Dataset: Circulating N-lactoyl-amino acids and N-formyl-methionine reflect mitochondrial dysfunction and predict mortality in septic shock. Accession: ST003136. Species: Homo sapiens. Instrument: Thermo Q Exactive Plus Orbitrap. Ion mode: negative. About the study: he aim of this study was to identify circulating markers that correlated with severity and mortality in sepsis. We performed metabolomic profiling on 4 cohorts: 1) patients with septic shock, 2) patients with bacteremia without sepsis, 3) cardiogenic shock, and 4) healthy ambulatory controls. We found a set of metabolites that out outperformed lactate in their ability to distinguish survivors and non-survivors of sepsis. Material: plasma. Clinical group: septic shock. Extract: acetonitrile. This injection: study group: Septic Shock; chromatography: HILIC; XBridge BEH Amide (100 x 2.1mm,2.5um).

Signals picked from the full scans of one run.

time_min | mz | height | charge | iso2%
1.46 | 197.155 | 1.9e7 | - | -
1.46 | 297.243 | 5.1e6 | 1 | -
1.46 | 618.392 | 4.5e6 | - | -
1.46 | 246.008 | 2.6e6 | - | -
1.46 | 269.212 | 2.2e6 | 1 | -
1.46 | 564.346 | 2.1e6 | - | -
1.46 | 295.228 | 2.0e6 | - | -
1.46 | 293.212 | 1.5e6 | 1 | -
1.46 | 591.364 | 1.5e6 | - | -
1.46 | 562.330 | 1.4e6 | 1 | -
1.46 | 441.158 | 1.3e6 | - | -
1.47 | 396.158 | 6.1e8 | 1 | 3
1.47 | 230.013 | 5.8e8 | 1 | 4
1.47 | 292.147 | 9.1e7 | 1 | 1
1.47 | 567.157 | 1.0e7 | 1 | 5
1.47 | 224.062 | 5.4e6 | 2 | -
1.47 | 464.048 | 4.6e6 | - | -
1.47 | 195.139 | 3.4e6 | 1 | -
1.47 | 206.997 | 2.8e6 | - | -
1.47 | 534.298 | 2.8e6 | 1 | -
1.47 | 376.097 | 2.0e6 | 1 | -
1.47 | 396.417 | 1.7e6 | - | -
1.47 | 107.038 | 1.5e6 | - | -
1.49 | 379.143 | 6.2e7 | 1 | 2
1.49 | 260.023 | 3.1e7 | 1 | 4
1.49 | 344.107 | 1.2e7 | 1 | 3
1.49 | 382.142 | 1.0e7 | 1 | -
1.49 | 508.282 | 3.6e6 | 1 | -
1.49 | 194.015 | 2.1e6 | - | -
1.49 | 200.039 | 1.8e6 | - | -
1.49 | 195.094 | 1.7e6 | - | -
1.49 | 336.137 | 1.7e6 | 1 | -
1.51 | 171.139 | 1.6e7 | 1 | -
1.51 | 421.223 | 1.0e7 | 1 | 5
1.51 | 192.981 | 1.0e7 | 1 | 6
1.51 | 183.139 | 7.9e6 | 1 | -
1.51 | 101.061 | 3.8e6 | 1 | -
1.51 | 241.181 | 3.8e6 | 1 | -
1.51 | 840.576 | 2.5e6 | 1 | -
1.51 | 520.283 | 1.6e6 | - | -
1.51 | 331.191 | 1.5e6 | - | -
1.53 | 432.158 | 4.7e7 | 1 | 3
1.53 | 372.113 | 1.2e7 | 1 | 28
1.53 | 603.157 | 9.0e6 | 1 | 7
1.53 | 293.176 | 5.2e6 | 1 | -
1.53 | 137.024 | 3.8e6 | 1 | -
1.53 | 193.123 | 3.2e6 | 1 | -
1.53 | 271.228 | 2.1e6 | 1 | -
1.53 | 506.267 | 1.7e6 | 1 | -
1.55 | 150.056 | 2.0e8 | 1 | -
1.55 | 169.123 | 1.7e7 | 1 | -
1.55 | 415.142 | 5.5e6 | 1 | -
1.55 | 816.576 | 5.2e6 | 1 | -
1.55 | 818.591 | 3.4e6 | 1 | 11
1.55 | 239.165 | 2.9e6 | 1 | -
1.55 | 107.038 | 2.7e6 | 1 | -
1.55 | 408.113 | 2.5e6 | 1 | 31
1.55 | 435.131 | 2.5e6 | 1 | -
1.55 | 223.098 | 2.1e6 | 1 | -
1.55 | 566.125 | 1.8e6 | 1 | -
1.55 | 844.607 | 1.5e6 | 1 | 25
1.57 | 157.123 | 5.2e6 | 1 | -
1.57 | 429.301 | 3.7e6 | 1 | -
1.57 | 279.614 | 2.2e6 | 2 | -
1.57 | 326.116 | 1.6e6 | 1 | -
1.59 | 167.035 | 1.3e7 | 1 | -
1.59 | 215.165 | 3.8e6 | 1 | -
1.59 | 167.108 | 3.1e6 | - | -
1.59 | 82.954 | 2.4e6 | - | -
1.59 | 124.991 | 2.3e6 | - | -
1.59 | 407.244 | 2.2e6 | 1 | -
1.59 | 456.098 | 1.9e6 | 1 | 30
1.59 | 246.075 | 1.5e6 | 2 | -
1.61 | 410.083 | 5.2e7 | 1 | 4
1.61 | 143.108 | 3.1e7 | 1 | -
1.61 | 165.092 | 2.3e7 | 1 | -
1.61 | 213.150 | 1.2e7 | 1 | -
1.61 | 185.118 | 4.3e6 | 1 | -
1.61 | 370.142 | 3.6e6 | - | -
1.61 | 360.103 | 2.8e6 | 1 | -
1.61 | 370.179 | 1.7e6 | 1 | -
1.61 | 494.258 | 1.5e6 | 1 | -
1.61 | 201.150 | 1.5e6 | - | -
1.63 | 453.177 | 1.3e7 | 1 | 4
1.63 | 187.134 | 1.2e7 | 1 | -
1.63 | 411.203 | 5.6e6 | 1 | -
1.63 | 498.290 | 4.5e6 | 1 | 4
1.63 | 211.134 | 2.5e6 | 1 | -
1.63 | 426.265 | 2.1e6 | 1 | -
1.63 | 170.074 | 1.7e6 | 1 | -
1.65 | 182.046 | 8.1e7 | 1 | 1
1.65 | 129.056 | 2.4e7 | 1 | -
1.65 | 138.056 | 5.3e6 | 1 | -
1.65 | 423.239 | 3.7e6 | 1 | -
1.65 | 466.199 | 2.1e6 | 1 | -
1.65 | 314.097 | 2.0e6 | 1 | -
1.67 | 247.082 | 7.1e6 | 1 | -
1.69 | 399.132 | 5.0e6 | 1 | 2
1.71 | 343.122 | 2.3e6 | 1 | 34
1.71 | 254.623 | 1.8e6 | 2 | -
